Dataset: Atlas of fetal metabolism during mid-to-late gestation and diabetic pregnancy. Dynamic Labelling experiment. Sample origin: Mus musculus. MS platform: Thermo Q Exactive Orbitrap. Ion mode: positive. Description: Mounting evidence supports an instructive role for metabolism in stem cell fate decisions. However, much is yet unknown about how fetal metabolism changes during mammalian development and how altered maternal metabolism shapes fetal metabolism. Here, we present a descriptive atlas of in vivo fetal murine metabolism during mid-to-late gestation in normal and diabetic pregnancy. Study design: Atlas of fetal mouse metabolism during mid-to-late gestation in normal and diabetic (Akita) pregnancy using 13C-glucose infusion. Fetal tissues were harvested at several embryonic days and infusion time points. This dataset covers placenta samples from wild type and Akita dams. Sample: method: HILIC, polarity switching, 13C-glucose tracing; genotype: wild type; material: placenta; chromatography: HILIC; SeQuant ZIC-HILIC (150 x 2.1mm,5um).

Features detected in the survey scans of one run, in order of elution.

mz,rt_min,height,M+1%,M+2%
78.897,10.24,1.3e4,-,-
100.087,10.24,6.8e3,-,-
318.939,10.24,5.5e3,-,-
81.070,10.24,5.1e3,-,-
406.202,10.24,4.8e3,-,-
238.037,10.29,3.8e4,-,-
396.915,10.29,8.2e3,-,-
703.644,10.29,7.5e3,-,-
164.128,10.29,7.2e3,-,-
161.128,10.29,6.1e3,-,-
391.960,10.29,5.6e3,-,-
667.081,10.35,1.6e4,-,-
153.066,10.35,5.7e3,-,-
142.938,10.41,7.1e4,-,-
164.920,10.41,6.2e4,-,-
590.088,10.41,4.4e4,-,-
712.218,10.41,1.9e4,-,-
354.025,10.41,1.8e4,-,-
184.090,10.41,1.3e4,-,-
537.098,10.46,1.0e5,-,-
188.115,10.46,8.2e4,-,-
293.097,10.46,4.4e4,-,-
212.111,10.46,1.8e4,-,-
790.803,10.46,1.6e4,-,-
143.081,10.46,1.1e4,-,-
166.086,10.46,1.0e4,-,-
132.102,10.46,1.0e4,-,-
314.146,10.46,1.0e4,-,-
844.416,10.46,9.8e3,-,-
830.753,10.46,9.7e3,-,-
218.110,10.46,8.2e3,-,-
140.070,10.46,7.2e3,-,-
135.076,10.46,7.2e3,-,-
462.145,10.46,7.1e3,-,-
140.107,10.46,7.1e3,-,-
169.097,10.46,6.5e3,-,-
163.075,10.46,6.4e3,-,-
279.101,10.46,6.2e3,-,-
314.179,10.46,5.6e3,-,-
200.128,10.46,5.3e3,-,-
